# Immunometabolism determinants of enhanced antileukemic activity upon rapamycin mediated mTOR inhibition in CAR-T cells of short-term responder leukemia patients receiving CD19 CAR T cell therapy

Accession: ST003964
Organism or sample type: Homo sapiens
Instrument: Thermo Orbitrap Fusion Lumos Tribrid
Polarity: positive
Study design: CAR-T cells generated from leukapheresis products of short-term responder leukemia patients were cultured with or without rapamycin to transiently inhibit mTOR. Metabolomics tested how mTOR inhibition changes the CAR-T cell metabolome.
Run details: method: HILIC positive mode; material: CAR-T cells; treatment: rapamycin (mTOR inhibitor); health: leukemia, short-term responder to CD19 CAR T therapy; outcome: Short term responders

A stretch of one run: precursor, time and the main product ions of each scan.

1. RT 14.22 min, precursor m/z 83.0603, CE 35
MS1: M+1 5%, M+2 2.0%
42.0337:100 83.0602:1

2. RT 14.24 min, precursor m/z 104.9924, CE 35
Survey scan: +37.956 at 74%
45.9536:46 48.0671:44 48.9803:47 64.0157:100 88.0950:45 95.0493:62

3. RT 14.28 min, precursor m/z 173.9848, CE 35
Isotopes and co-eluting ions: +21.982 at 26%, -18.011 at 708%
41.0361:75 47.0847:77 55.7327:74 62.3751:75 63.1346:83 80.7740:77 133.9539:79 136.8979:85 149.5844:82 149.6055:99 149.6179:95 149.6285:95 149.6403:100 150.2852:87

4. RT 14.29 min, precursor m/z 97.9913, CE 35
51.9450:56 54.0336:64 56.0493:100

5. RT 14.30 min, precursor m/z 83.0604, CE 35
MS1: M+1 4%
42.0337:100

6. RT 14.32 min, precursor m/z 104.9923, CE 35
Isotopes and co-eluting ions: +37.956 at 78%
64.0156:100 95.0489:97 99.0041:59 102.1228:44

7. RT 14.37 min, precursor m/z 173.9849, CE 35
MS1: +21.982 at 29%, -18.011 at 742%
44.8016:49 50.7254:100 56.2233:47 83.1961:49 84.8855:53 93.3564:52 111.1185:52

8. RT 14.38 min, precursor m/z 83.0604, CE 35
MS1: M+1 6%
42.0337:100

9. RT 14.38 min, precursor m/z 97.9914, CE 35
42.0338:85 55.0542:92 56.0495:100 82.9041:70

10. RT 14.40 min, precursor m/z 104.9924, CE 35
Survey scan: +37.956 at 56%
62.0111:34 64.0156:100 77.0383:39 78.9653:35 95.0490:95

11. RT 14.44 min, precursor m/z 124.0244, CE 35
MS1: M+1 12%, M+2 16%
42.0337:100 46.9143:10 81.0463:20 83.0601:66

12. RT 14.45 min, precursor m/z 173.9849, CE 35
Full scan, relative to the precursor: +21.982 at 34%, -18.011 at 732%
70.0649:100 81.9162:81 86.0596:78 117.0452:81 131.0902:83

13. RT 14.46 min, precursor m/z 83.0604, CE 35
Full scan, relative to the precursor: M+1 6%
42.0337:100 83.0601:1

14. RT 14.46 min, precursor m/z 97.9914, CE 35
56.0493:100 56.9646:91

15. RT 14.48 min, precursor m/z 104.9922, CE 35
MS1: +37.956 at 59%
50.0686:40 64.0156:85 95.0488:100

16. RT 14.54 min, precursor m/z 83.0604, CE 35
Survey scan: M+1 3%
42.0337:100

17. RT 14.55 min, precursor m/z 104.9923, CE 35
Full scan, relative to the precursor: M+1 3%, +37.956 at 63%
45.9238:32 57.0588:34 64.0156:60 74.0611:34 75.9439:33 77.0385:44 95.0488:100 98.0799:33

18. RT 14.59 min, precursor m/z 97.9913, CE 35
43.0177:82 56.0493:100 70.0649:80 70.9369:87 84.9951:78

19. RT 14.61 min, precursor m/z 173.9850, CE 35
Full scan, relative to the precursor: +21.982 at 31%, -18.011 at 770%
70.9574:86 85.8760:85 104.9399:95 136.0230:100 161.0052:96

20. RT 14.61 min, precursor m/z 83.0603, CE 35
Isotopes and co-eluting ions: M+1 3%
42.0337:100 83.0601:1

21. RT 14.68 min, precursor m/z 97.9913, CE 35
46.9752:78 56.0494:100 62.0692:65

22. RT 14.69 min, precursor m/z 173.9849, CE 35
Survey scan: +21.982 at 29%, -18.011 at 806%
68.0873:84 70.0649:96 81.9743:87 123.0743:88 132.0350:97 154.1617:100

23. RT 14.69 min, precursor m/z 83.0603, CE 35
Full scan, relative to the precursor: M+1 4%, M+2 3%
42.0337:100 83.0601:1

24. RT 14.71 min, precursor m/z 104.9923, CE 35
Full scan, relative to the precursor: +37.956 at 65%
64.0156:75 77.0385:39 87.9828:31 95.0489:100

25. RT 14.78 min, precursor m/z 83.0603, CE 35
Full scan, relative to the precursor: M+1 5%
42.0337:100

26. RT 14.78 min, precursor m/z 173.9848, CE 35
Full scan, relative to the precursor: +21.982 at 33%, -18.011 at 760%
46.0388:70 72.9372:70 74.9972:90 87.1079:72 101.0703:77 101.9116:100 132.0436:79

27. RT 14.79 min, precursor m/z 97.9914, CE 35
42.0337:100 42.0493:86 43.9655:75 55.0177:89 56.9647:77

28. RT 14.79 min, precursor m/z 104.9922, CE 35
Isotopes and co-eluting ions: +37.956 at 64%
54.0386:35 64.0155:100 77.0384:45 95.0489:95

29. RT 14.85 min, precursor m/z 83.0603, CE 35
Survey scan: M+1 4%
42.0337:100

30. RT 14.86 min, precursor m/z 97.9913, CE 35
56.0494:100

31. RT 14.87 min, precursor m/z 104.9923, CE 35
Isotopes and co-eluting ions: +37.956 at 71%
51.0226:37 61.0111:36 64.0156:84 73.9500:36 95.0488:100 100.8519:36

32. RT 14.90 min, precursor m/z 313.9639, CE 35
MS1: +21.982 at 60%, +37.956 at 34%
85.0759:77 103.0583:73 116.1136:79 116.9855:100 293.7708:81

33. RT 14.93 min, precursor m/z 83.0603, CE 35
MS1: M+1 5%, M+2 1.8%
42.0337:100

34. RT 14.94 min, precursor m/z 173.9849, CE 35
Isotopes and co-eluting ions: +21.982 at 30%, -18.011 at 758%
49.9346:77 86.0599:90 141.0932:78 162.8092:78 170.1804:100

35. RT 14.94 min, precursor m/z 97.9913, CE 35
42.0337:67 56.0494:100 70.0650:44

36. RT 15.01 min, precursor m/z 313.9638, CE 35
53.0319:86 54.9612:100 77.9181:82 122.9916:89

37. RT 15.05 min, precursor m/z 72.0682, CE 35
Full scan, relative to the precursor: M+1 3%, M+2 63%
42.0337:100 42.2792:2 43.0415:32 44.0493:15 49.9458:2 50.6989:2 50.7250:4 53.0384:5 54.0336:3 55.0540:86 56.0493:13 57.0571:66 57.3642:2 72.0678:9

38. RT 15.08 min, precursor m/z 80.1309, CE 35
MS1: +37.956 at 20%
42.0417:7 44.0462:33 48.0744:6 53.0385:8 60.0744:27 61.0918:10 62.0885:100

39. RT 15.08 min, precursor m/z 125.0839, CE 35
42.0337:100 43.0308:8 43.0371:42 108.1206:2 120.1613:2 125.0837:3

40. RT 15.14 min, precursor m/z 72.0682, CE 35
42.0337:100 43.0178:3 43.0415:32 44.0493:18 45.0579:2 50.7121:2 50.7249:2 53.0385:4 54.0337:3 55.0177:2 55.0540:80 56.0493:17 57.0571:63 67.8690:2

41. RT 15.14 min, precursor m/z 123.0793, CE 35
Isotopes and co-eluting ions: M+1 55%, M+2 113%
42.0337:100 45.2935:8 50.7249:15 53.6816:8 72.3174:9 79.9017:8 96.3234:7 99.7850:7 103.0677:10 106.3553:9

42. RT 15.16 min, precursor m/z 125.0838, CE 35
42.0337:100 43.0307:7 43.0370:40 56.0493:1 83.0601:3

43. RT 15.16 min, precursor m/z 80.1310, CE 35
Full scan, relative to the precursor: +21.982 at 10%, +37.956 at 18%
42.0416:5 44.0462:24 53.0386:6 60.0744:28 62.0885:100

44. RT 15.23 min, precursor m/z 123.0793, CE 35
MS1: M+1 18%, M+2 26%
41.0259:10 42.0337:100 82.0523:17 123.0789:7

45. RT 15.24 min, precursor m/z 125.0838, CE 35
40.9823:1 42.0337:100 43.0307:6 43.0370:43 56.0493:2 58.9139:1 77.0831:1 83.0601:5 116.8681:1 125.0841:3

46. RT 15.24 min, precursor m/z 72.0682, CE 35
42.0337:87 43.0177:4 43.0415:27 44.0493:23 47.6346:2 50.7254:4 52.9269:2 53.0384:4 54.0628:2 55.0177:3 55.0541:100 56.0493:17 57.0571:68 63.8667:2

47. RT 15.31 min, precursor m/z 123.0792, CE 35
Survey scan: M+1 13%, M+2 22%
41.0259:10 42.0337:100 54.0337:1 79.0541:1 82.0523:16 123.0790:5

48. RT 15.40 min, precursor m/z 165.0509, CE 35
47.8688:59 50.7246:100 64.2462:56 64.2646:55 77.3869:58 86.4785:56 92.2965:62 148.4462:71 150.5312:62 157.5729:62 158.9913:71

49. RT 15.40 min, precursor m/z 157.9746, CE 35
42.5965:50 46.8216:56 50.7255:100 52.9463:52 63.7102:54 64.7477:54 67.4828:50 70.8296:53 76.8577:57 131.9404:54

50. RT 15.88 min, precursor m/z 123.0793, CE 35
48.5096:54 50.7248:100 52.7274:72 53.6877:59 113.7569:63

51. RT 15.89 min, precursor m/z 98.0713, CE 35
46.0334:76 48.9435:78 71.8962:79 81.0091:100 86.0849:78

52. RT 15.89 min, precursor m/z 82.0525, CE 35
49.8571:66 50.5311:61 50.7250:100 52.2586:70 52.9693:69 59.4860:79 63.5878:65 68.1093:70

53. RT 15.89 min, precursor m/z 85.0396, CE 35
50.7251:100 54.0225:88 59.7585:84 79.3312:71
